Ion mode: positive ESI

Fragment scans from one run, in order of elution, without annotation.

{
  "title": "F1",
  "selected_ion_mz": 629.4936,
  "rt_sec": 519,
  "masses": [117.095,123.041,134.110,157.108,227.127,283.175,292.225,393.353,538.424,605.005,610.379,616.933,622.410,626.413,626.917,627.400,627.478,629.497],
  "heights": [8,9,8,7,8,8,8,7,8,10,8,11,8,14,12,30,32,100]
}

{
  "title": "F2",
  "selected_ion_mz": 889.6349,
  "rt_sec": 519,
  "masses": [228.208,233.181,283.256,287.907,309.275,311.292,827.439,885.561,885.621,885.668,886.546,886.641,887.056,887.222,887.552,887.643,888.056,889.623],
  "heights": [8,6,6,7,11,15,6,15,14,8,9,7,8,11,19,32,9,100]
}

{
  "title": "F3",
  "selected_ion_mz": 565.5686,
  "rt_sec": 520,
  "masses": [117.092,166.130,233.179,244.158,282.278,282.312,283.282,299.290,299.312,309.323,310.312,311.316,327.335,506.434,527.089,563.367,563.429,565.572],
  "heights": [26,10,9,12,43,12,11,12,12,24,71,15,15,10,10,11,14,100]
}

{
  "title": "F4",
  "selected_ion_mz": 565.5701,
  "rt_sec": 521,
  "masses": [157.108,273.173,281.293,282.279,283.280,299.305,303.235,309.331,310.036,310.308,311.312,327.269,327.337,380.249,410.275,549.838,562.423,565.568],
  "heights": [8,10,11,60,27,16,8,12,8,100,16,8,19,8,10,8,12,59]
}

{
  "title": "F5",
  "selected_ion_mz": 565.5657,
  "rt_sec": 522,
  "masses": [133.089,266.178,282.279,283.279,299.305,300.314,305.207,309.329,310.309,311.313,327.226,327.338,328.339,562.350,562.420,563.362,563.435,565.570],
  "heights": [7,6,64,12,9,11,6,15,67,34,6,33,10,7,6,18,6,100]
}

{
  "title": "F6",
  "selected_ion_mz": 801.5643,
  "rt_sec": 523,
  "masses": [149.138,215.124,283.264,307.264,309.270,337.186,358.270,722.010,771.797,797.551,798.017,798.504,798.572,798.839,799.508,799.558,800.006,801.567],
  "heights": [8,10,13,13,15,11,9,9,12,15,21,28,25,9,17,16,18,100]
}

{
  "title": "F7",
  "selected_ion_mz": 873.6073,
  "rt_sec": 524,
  "masses": [159.117,215.128,283.263,307.271,309.284,335.236,417.221,644.387,707.013,793.528,814.495,869.581,870.072,870.574,871.062,871.540,871.642,873.613],
  "heights": [15,25,13,12,39,13,12,12,12,15,14,53,100,40,20,37,20,94]
}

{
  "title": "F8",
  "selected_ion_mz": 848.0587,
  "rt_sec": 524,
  "masses": [123.042,133.079,204.148,283.263,309.283,310.284,325.276,578.851,768.504,843.544,844.046,844.577,845.076,845.596,846.090,846.282,846.542,848.061],
  "heights": [11,10,15,14,35,15,8,9,9,16,26,69,62,100,30,10,28,46]
}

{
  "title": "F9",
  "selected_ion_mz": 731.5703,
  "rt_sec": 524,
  "masses": [133.093,157.126,201.153,309.287,445.339,590.351,616.399,674.762,688.507,688.994,724.979,728.114,728.186,728.418,728.993,729.487,729.545,731.564],
  "heights": [13,10,10,22,10,10,11,10,11,15,11,10,11,13,13,35,39,100]
}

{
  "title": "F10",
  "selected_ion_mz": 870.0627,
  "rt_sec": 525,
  "masses": [87.043,199.130,309.286,367.359,554.639,787.492,791.030,799.476,826.991,865.630,866.045,866.585,867.055,867.555,867.659,868.039,868.554,870.070],
  "heights": [15,16,41,15,30,28,15,14,15,18,26,36,48,62,56,36,35,100]
}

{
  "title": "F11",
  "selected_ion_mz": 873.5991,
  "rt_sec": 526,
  "masses": [281.250,307.263,309.283,324.260,433.260,728.481,790.512,791.025,867.840,869.094,869.573,870.067,870.570,871.085,871.541,871.603,872.083,873.598],
  "heights": [7,9,10,7,7,6,10,11,6,8,40,44,39,20,9,40,8,100]
}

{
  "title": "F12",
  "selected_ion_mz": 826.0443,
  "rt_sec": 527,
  "masses": [117.093,233.179,245.219,283.261,307.269,309.283,744.474,745.475,821.992,822.055,822.518,822.602,823.060,823.537,824.031,824.486,824.531,826.041],
  "heights": [10,11,11,18,13,24,11,14,14,19,33,23,14,42,33,16,41,100]
}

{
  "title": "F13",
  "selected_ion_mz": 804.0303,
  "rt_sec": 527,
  "masses": [117.092,133.083,211.093,283.265,307.263,308.281,309.279,518.308,624.553,724.490,800.051,800.518,800.988,801.034,801.519,801.574,802.018,804.035],
  "heights": [15,16,16,25,25,14,54,15,14,14,23,39,23,22,77,100,72,90]
}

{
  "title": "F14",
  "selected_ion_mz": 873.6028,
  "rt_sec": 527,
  "masses": [89.061,133.088,215.133,283.251,309.279,760.014,787.004,790.521,791.031,869.575,870.071,870.257,870.576,871.070,871.205,871.618,872.036,873.605],
  "heights": [9,7,6,7,15,7,8,15,7,49,54,6,62,20,6,36,13,100]
}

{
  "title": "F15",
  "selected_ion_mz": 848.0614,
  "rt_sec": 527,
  "masses": [175.134,233.180,280.228,283.263,307.264,309.282,310.275,626.393,760.018,844.530,844.582,845.073,845.533,845.578,846.017,846.078,846.560,848.059],
  "heights": [20,21,12,16,23,36,12,17,13,20,47,29,57,52,14,29,38,100]
}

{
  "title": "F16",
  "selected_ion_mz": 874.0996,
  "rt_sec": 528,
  "masses": [133.083,257.186,309.278,619.809,732.132,788.496,790.534,791.027,791.539,793.540,870.077,870.563,871.072,871.615,872.045,872.448,872.555,874.105],
  "heights": [6,8,11,7,9,8,13,16,7,9,29,39,26,37,13,6,12,100]
}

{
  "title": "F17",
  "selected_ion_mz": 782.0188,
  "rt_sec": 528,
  "masses": [177.111,221.138,243.215,244.170,284.267,309.284,635.126,697.505,699.475,778.007,778.534,779.389,779.505,779.563,779.811,780.008,780.498,782.021],
  "heights": [13,15,13,14,10,21,9,9,11,17,23,9,52,26,9,27,42,100]
}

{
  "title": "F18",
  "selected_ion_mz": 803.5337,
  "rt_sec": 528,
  "masses": [87.038,221.195,243.212,283.256,307.261,309.277,311.300,321.241,336.707,607.886,799.515,799.607,799.983,800.521,801.037,801.548,802.004,803.530],
  "heights": [6,7,6,7,14,37,6,7,7,6,7,6,9,28,15,35,16,100]
}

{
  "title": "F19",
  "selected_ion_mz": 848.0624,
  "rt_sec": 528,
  "masses": [117.091,309.282,310.285,625.633,761.007,766.985,837.544,843.897,844.053,844.540,844.596,845.022,845.065,845.523,845.586,846.047,846.558,848.059],
  "heights": [19,26,22,11,13,11,14,11,12,18,22,14,22,13,41,20,33,100]
}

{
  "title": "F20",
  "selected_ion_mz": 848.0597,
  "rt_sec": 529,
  "masses": [117.093,283.260,291.215,307.263,309.284,310.278,759.998,766.033,766.501,768.510,844.033,844.558,845.101,845.546,845.580,846.040,846.556,848.053],
  "heights": [10,11,13,14,24,11,14,10,12,23,15,22,32,26,24,20,54,100]
}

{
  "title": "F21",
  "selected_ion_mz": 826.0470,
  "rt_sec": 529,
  "masses": [215.128,236.156,307.262,309.277,323.279,661.387,744.460,744.989,745.500,746.487,822.517,822.574,823.060,823.506,823.562,824.013,824.538,826.044],
  "heights": [10,9,36,45,9,9,10,17,12,13,24,13,16,39,22,10,20,100]
}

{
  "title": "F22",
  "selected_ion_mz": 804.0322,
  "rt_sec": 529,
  "masses": [89.057,101.102,175.134,283.263,307.260,309.278,479.336,594.032,618.446,762.042,800.035,800.474,800.531,801.032,801.533,802.019,802.525,804.034],
  "heights": [9,10,24,10,10,17,8,12,8,8,9,11,27,18,39,18,59,100]
}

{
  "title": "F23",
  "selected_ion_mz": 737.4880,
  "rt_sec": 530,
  "masses": [283.260,299.076,307.260,309.269,359.032,627.408,716.510,724.590,726.991,733.435,733.525,733.970,734.478,734.643,735.485,735.698,735.986,737.491],
  "heights": [12,15,18,20,27,14,14,12,13,17,12,15,13,12,69,12,48,100]
}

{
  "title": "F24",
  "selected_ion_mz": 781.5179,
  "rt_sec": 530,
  "masses": [133.081,177.101,265.169,307.263,309.281,310.281,311.301,373.099,777.491,777.584,778.022,778.519,778.590,778.826,779.011,779.513,779.997,781.514],
  "heights": [7,5,4,11,20,5,9,5,7,6,6,15,9,5,9,13,18,100]
}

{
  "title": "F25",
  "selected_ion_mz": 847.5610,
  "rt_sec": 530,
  "masses": [215.144,233.174,258.162,265.166,307.267,309.284,759.508,760.008,768.520,843.454,843.559,844.034,844.548,845.043,845.091,845.592,846.051,847.559],
  "heights": [9,9,11,10,10,37,19,14,14,9,10,15,10,22,11,34,11,100]
}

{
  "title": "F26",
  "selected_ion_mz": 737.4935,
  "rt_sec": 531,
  "masses": [95.085,149.049,225.040,262.256,281.047,284.258,307.259,308.269,309.278,359.026,503.099,734.485,734.680,734.973,735.476,735.909,735.977,737.489],
  "heights": [24,10,7,10,8,6,17,9,26,9,8,7,7,15,34,9,22,100]
}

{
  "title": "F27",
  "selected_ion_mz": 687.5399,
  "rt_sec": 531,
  "masses": [115.074,121.103,185.043,193.101,283.260,309.273,367.701,625.093,653.932,683.957,684.472,684.973,685.478,685.510,685.567,685.922,686.023,687.534],
  "heights": [6,9,6,6,9,8,7,8,11,8,12,18,20,22,10,6,7,100]
}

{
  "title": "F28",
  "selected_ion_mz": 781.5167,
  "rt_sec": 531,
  "masses": [171.139,186.123,233.176,283.266,307.263,309.274,311.299,437.329,777.591,778.014,778.228,778.510,779.015,779.052,779.254,779.497,779.989,781.516],
  "heights": [4,4,5,10,13,10,4,3,4,5,4,5,4,5,4,13,6,100]
}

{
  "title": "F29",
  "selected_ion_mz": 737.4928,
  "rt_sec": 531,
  "masses": [95.088,151.112,199.131,225.049,236.150,262.247,299.066,307.269,309.283,325.312,556.304,621.410,733.592,734.504,735.349,735.496,735.989,737.491],
  "heights": [10,8,8,9,8,8,11,31,8,7,7,8,7,22,9,43,20,100]
}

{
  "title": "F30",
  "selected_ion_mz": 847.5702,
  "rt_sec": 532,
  "masses": [108.085,115.074,206.138,307.265,309.283,431.225,759.512,760.003,760.508,761.522,768.021,768.503,844.054,844.497,844.551,844.623,845.565,846.039],
  "heights": [63,51,44,56,74,48,46,100,82,57,44,59,44,55,98,46,76,59]
}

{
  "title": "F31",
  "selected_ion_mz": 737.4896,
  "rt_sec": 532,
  "masses": [109.100,155.072,207.178,307.255,309.277,310.279,359.024,397.238,524.934,717.495,733.990,734.442,735.017,735.461,735.492,735.533,735.983,737.493],
  "heights": [5,7,7,5,20,8,6,5,6,6,10,8,10,12,15,13,12,100]
}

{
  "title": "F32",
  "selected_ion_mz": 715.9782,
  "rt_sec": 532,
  "masses": [223.157,245.229,283.264,299.252,307.267,309.285,311.291,385.310,413.220,427.220,534.934,639.367,712.985,713.103,713.471,713.572,713.965,715.982],
  "heights": [8,6,11,6,21,19,8,6,6,7,6,7,10,6,41,8,44,100]
}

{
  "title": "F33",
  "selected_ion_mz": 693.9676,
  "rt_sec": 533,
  "masses": [89.060,108.086,115.082,196.118,227.188,241.144,283.271,307.270,309.272,359.813,407.245,435.340,661.956,690.469,691.449,691.752,691.941,693.966],
  "heights": [10,11,9,9,9,9,12,13,9,8,12,9,9,21,47,11,14,100]
}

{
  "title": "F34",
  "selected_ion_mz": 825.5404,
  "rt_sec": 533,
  "masses": [95.086,133.088,275.236,282.725,283.262,309.280,380.042,737.981,821.539,821.605,821.807,822.055,822.533,823.068,823.118,823.518,823.572,825.545],
  "heights": [7,8,6,6,7,11,6,11,7,7,6,8,14,11,6,7,17,100]
}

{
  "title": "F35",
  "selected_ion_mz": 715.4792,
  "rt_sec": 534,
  "masses": [81.071,177.125,302.212,307.264,308.266,309.280,311.279,700.722,707.506,707.751,711.788,712.463,712.575,713.003,713.407,713.456,713.967,715.477],
  "heights": [6,5,5,22,7,18,6,8,5,5,5,8,6,6,11,27,22,100]
}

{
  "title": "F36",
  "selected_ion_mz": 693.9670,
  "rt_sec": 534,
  "masses": [99.081,115.075,141.052,172.105,195.806,199.095,285.298,307.264,309.280,369.395,415.373,437.292,637.956,673.475,690.534,691.465,692.465,693.965],
  "heights": [10,11,11,11,13,18,11,19,35,10,12,16,11,11,11,19,23,100]
}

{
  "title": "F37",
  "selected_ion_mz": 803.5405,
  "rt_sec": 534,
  "masses": [307.274,309.280,311.296,715.474,715.976,724.477,761.500,799.525,799.577,799.967,800.016,800.531,800.998,801.073,801.550,801.609,802.015,803.534],
  "heights": [7,11,7,9,8,7,7,15,9,7,9,13,7,6,21,7,7,100]
}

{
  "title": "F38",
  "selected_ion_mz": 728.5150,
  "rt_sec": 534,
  "masses": [89.057,283.261,307.267,308.268,309.280,310.283,312.301,504.329,565.091,577.380,640.424,724.986,725.491,725.993,726.041,726.488,726.544,726.992],
  "heights": [10,26,36,17,63,26,10,11,10,13,11,46,100,23,10,37,20,14]
}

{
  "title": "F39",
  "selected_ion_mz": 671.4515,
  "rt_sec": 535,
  "masses": [90.976,95.048,145.107,175.099,239.126,272.155,307.261,308.263,309.280,467.309,535.257,553.392,655.359,668.438,668.482,669.448,669.538,671.450],
  "heights": [9,11,10,9,9,9,10,15,13,11,10,10,12,10,19,24,11,100]
}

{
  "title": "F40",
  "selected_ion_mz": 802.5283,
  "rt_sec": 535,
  "masses": [192.029,244.046,307.259,309.277,310.278,435.295,561.076,737.497,767.460,783.532,792.559,798.516,799.044,799.522,799.581,800.036,800.519,802.526],
  "heights": [9,9,12,20,14,9,11,9,10,9,9,32,10,25,10,12,37,100]
}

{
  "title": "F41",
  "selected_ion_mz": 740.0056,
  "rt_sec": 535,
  "masses": [170.003,263.277,307.265,309.279,312.304,322.252,323.259,379.188,595.381,648.784,724.924,735.991,736.479,736.993,737.492,737.991,738.494,740.002],
  "heights": [4,3,10,10,4,4,4,3,4,4,4,3,13,13,100,72,57,4]
}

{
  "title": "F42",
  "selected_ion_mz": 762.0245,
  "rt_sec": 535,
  "masses": [81.068,307.268,309.282,310.277,323.251,351.301,397.237,486.381,741.505,758.494,758.757,758.997,759.387,759.504,759.560,759.808,760.008,760.508],
  "heights": [4,7,18,4,4,4,4,4,4,16,4,19,4,100,26,4,88,54]
}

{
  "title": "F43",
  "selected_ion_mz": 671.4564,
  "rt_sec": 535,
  "masses": [145.086,163.112,186.131,212.153,283.264,307.265,309.278,394.300,629.812,646.385,659.364,667.467,668.444,668.756,668.944,669.433,669.952,671.452],
  "heights": [9,8,7,8,13,22,19,8,9,7,7,9,16,12,14,39,14,100]
}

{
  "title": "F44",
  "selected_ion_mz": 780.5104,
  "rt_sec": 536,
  "masses": [108.085,185.111,193.160,248.123,307.263,309.283,323.267,367.348,609.468,693.471,776.533,776.588,776.822,777.518,777.565,778.009,778.521,780.511],
  "heights": [10,11,12,11,25,27,10,11,12,16,15,9,14,50,17,27,17,100]
}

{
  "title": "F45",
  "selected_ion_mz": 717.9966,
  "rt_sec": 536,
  "masses": [81.073,179.126,204.142,277.167,283.263,307.264,309.275,310.275,453.969,700.337,714.471,714.922,714.980,715.481,715.978,716.076,716.479,717.987],
  "heights": [5,4,4,4,9,7,6,10,4,4,21,5,8,100,92,8,54,4]
}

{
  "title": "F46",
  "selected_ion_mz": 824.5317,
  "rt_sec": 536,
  "masses": [307.251,309.276,323.260,375.296,409.789,736.979,737.491,737.987,738.494,745.477,788.291,821.029,821.516,821.547,821.602,822.521,822.565,824.537],
  "heights": [12,14,27,11,14,17,35,34,11,16,11,24,17,20,23,17,25,100]
}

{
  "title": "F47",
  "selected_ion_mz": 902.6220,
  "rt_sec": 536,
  "masses": [283.264,309.287,311.297,321.249,816.552,825.043,846.873,898.604,898.727,899.057,899.561,899.612,899.657,900.046,900.193,900.613,900.684,902.619],
  "heights": [14,10,12,8,9,9,9,23,11,9,11,15,9,8,9,20,8,100]
}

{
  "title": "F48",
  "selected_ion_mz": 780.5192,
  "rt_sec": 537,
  "masses": [133.083,178.120,309.276,310.284,323.257,525.335,595.343,641.934,681.457,693.463,693.969,776.517,777.017,777.541,777.723,778.035,778.513,778.996],
  "heights": [30,29,100,43,57,34,25,23,31,28,24,29,39,66,27,46,66,42]
}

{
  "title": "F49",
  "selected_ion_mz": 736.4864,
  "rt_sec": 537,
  "masses": [121.101,201.089,307.267,309.280,310.276,310.333,311.299,323.260,567.061,686.296,717.505,733.436,733.467,733.520,733.591,733.979,734.974,736.483],
  "heights": [17,14,16,60,16,12,15,19,13,13,19,12,16,40,16,16,16,100]
}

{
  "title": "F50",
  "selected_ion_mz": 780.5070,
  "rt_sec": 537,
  "masses": [309.284,323.259,324.265,377.248,546.411,681.338,693.971,747.480,776.451,776.618,777.489,777.528,777.577,778.034,778.533,778.588,778.981,780.506],
  "heights": [71,28,15,14,14,13,33,13,13,21,24,40,14,19,36,26,18,100]
}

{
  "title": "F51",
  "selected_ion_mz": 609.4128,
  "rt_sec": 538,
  "masses": [81.037,117.090,123.081,151.109,167.056,211.097,273.190,305.204,343.227,417.265,444.807,563.293,588.530,591.554,606.371,606.434,607.413,609.418],
  "heights": [10,14,10,9,10,16,9,12,9,11,10,9,15,9,11,11,18,100]
}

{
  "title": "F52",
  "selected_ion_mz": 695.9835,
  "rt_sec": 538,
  "masses": [81.067,95.086,133.083,144.079,153.094,195.123,261.202,307.253,309.274,646.441,680.492,692.460,692.967,693.464,693.703,693.969,694.464,695.976],
  "heights": [5,3,3,4,3,3,4,7,11,3,4,16,14,100,3,76,28,3]
}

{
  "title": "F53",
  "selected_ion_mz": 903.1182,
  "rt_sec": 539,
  "masses": [233.172,309.283,311.297,321.233,321.262,453.754,570.809,737.475,816.531,823.041,824.537,899.573,899.612,899.684,900.639,901.166,901.595,903.124],
  "heights": [10,9,7,6,8,8,6,7,10,7,11,8,8,11,19,6,26,100]
}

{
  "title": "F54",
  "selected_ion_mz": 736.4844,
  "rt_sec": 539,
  "masses": [307.263,309.276,310.283,323.230,323.266,323.302,385.223,449.232,537.288,635.427,732.492,733.472,733.518,733.998,734.445,734.514,734.583,736.484],
  "heights": [9,31,23,11,15,8,9,10,8,8,10,10,11,8,7,8,12,100]
}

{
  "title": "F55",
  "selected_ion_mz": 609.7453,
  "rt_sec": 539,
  "masses": [87.049,95.049,141.054,169.089,199.132,248.172,297.179,310.308,329.209,355.263,357.257,372.289,588.521,603.560,606.433,607.351,608.043,609.748],
  "heights": [9,8,8,7,8,14,8,8,6,8,10,6,7,8,6,10,7,100]
}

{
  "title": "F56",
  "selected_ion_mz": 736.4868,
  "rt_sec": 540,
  "masses": [166.141,177.121,241.155,245.234,307.262,309.279,309.330,323.251,471.823,552.340,671.971,733.464,733.515,733.981,734.106,734.472,734.565,736.484],
  "heights": [5,9,9,6,11,19,5,17,6,5,6,11,10,10,6,11,8,100]
}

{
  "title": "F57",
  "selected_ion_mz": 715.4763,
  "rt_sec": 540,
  "masses": [121.100,133.079,134.089,254.262,307.267,309.282,323.257,335.030,371.092,425.918,679.466,711.998,712.466,712.521,713.477,713.553,713.968,715.480],
  "heights": [3,5,3,3,5,11,5,3,3,4,3,9,7,4,11,7,6,100]
}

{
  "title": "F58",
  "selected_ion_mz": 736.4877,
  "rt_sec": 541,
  "masses": [177.109,197.118,264.238,283.267,309.277,310.280,323.263,428.277,688.047,717.511,726.015,732.597,732.973,733.483,733.964,734.496,734.796,736.479],
  "heights": [7,9,7,7,7,7,8,7,8,7,7,7,8,8,7,9,7,100]
}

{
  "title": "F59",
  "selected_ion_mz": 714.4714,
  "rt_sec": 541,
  "masses": [133.087,307.267,309.277,326.218,335.183,494.327,504.832,659.788,660.755,695.494,695.535,700.674,711.416,711.492,712.001,712.475,712.938,714.476],
  "heights": [13,13,48,14,18,13,13,15,14,15,13,16,16,21,15,55,18,100]
}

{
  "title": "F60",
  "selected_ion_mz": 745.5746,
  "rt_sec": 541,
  "masses": [95.084,191.178,225.110,283.289,309.279,310.280,311.285,323.263,539.285,655.163,691.351,724.995,742.510,743.010,743.202,743.469,743.554,745.580],
  "heights": [7,8,8,8,16,12,11,8,7,9,8,10,12,12,8,23,36,100]
}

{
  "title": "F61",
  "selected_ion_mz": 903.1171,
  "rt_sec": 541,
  "masses": [157.106,215.134,283.260,298.060,299.187,300.228,343.387,736.967,819.981,822.528,825.557,899.596,899.674,900.059,900.521,900.598,901.600,903.124],
  "heights": [11,11,17,12,12,13,12,12,15,18,13,37,23,24,16,17,52,100]
}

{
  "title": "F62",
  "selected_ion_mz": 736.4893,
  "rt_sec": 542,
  "masses": [89.061,123.116,135.117,175.132,221.151,309.280,310.276,649.913,726.227,728.153,733.002,733.376,733.468,733.526,733.565,734.488,734.550,736.487],
  "heights": [5,8,7,7,7,26,7,6,5,5,5,6,13,11,6,11,6,100]
}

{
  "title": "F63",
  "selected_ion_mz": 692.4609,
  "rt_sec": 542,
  "masses": [131.083,133.097,145.125,209.100,265.098,273.255,307.267,309.286,323.260,378.409,397.264,420.215,544.324,676.678,689.470,689.977,690.461,692.455],
  "heights": [11,12,11,11,12,11,18,22,11,12,12,11,12,16,13,22,16,100]
}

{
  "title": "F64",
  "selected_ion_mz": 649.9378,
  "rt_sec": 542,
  "masses": [145.101,148.088,195.146,203.048,232.123,309.275,323.258,411.359,490.764,505.129,559.890,590.474,634.471,641.678,646.998,647.919,648.437,649.936],
  "heights": [13,18,15,16,13,20,13,25,15,14,13,13,14,14,14,37,81,100]
}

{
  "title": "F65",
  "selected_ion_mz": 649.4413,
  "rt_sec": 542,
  "masses": [81.064,109.097,137.129,294.994,307.266,309.286,310.291,347.212,389.265,411.360,524.661,541.393,610.993,645.534,647.428,647.466,647.927,649.438],
  "heights": [11,10,16,14,13,23,10,10,12,10,10,10,9,10,15,19,14,100]
}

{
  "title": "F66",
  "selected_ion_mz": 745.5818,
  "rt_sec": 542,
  "masses": [97.101,117.090,121.104,153.046,166.084,204.164,285.829,309.275,367.178,580.274,580.425,742.004,742.251,742.534,743.479,743.554,743.983,745.580],
  "heights": [6,5,6,7,6,6,7,13,6,5,7,6,7,12,12,18,17,100]
}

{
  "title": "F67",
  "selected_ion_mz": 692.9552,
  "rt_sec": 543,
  "masses": [85.080,190.902,197.124,205.168,251.239,269.104,269.184,307.271,309.277,543.330,603.907,661.391,689.455,689.523,689.613,690.465,690.548,692.961],
  "heights": [15,37,18,17,14,17,21,24,32,14,25,18,24,41,15,28,29,100]
}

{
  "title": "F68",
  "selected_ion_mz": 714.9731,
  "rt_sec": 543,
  "masses": [127.096,155.145,167.147,250.862,279.233,307.265,309.278,323.255,323.304,435.960,448.315,647.089,658.456,699.487,703.992,712.432,712.977,714.974],
  "heights": [10,10,10,14,11,13,29,13,11,19,10,10,10,11,11,12,22,100]
}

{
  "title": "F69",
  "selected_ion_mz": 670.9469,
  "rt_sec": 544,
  "masses": [89.065,137.103,162.131,166.098,203.173,242.164,301.060,307.256,323.255,342.768,397.260,527.416,598.860,668.432,668.528,668.957,669.441,670.951],
  "heights": [31,22,23,23,21,21,22,37,25,23,22,31,22,38,37,25,59,100]
}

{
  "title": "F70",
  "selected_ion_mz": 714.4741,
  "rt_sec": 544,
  "masses": [117.084,166.125,264.179,293.272,307.260,307.289,309.282,415.247,487.417,576.368,710.970,711.480,711.960,712.138,712.286,712.489,712.738,714.469],
  "heights": [8,9,14,9,14,11,14,10,9,8,18,25,10,13,8,14,11,100]
}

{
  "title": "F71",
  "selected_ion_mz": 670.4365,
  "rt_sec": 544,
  "masses": [162.131,186.124,221.112,309.278,323.261,323.288,360.241,493.674,550.292,612.891,666.700,667.437,667.466,667.532,667.770,668.407,668.457,670.440],
  "heights": [17,19,31,25,38,18,17,24,20,18,17,21,26,18,21,33,25,100]
}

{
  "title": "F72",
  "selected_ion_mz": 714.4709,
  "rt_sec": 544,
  "masses": [89.062,117.084,125.084,155.111,224.176,248.146,306.189,309.277,493.025,621.508,671.548,688.466,693.919,696.992,711.785,712.463,712.688,714.474],
  "heights": [8,8,7,8,8,7,9,14,8,7,10,8,8,10,8,11,7,100]
}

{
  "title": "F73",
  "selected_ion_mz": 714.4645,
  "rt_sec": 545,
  "masses": [96.090,117.092,160.116,223.096,277.171,309.268,310.282,323.252,668.771,670.537,683.659,692.346,711.425,711.472,711.511,712.298,712.455,714.467],
  "heights": [11,10,11,10,11,18,17,12,11,10,10,10,12,19,14,10,13,100]
}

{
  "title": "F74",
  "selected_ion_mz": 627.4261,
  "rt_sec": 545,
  "masses": [122.104,157.115,166.942,167.148,190.905,211.092,256.129,271.999,310.947,394.971,560.031,623.024,624.033,624.099,624.413,624.464,625.043,627.430],
  "heights": [6,7,7,8,7,7,7,6,8,6,10,13,100,8,8,9,23,15]
}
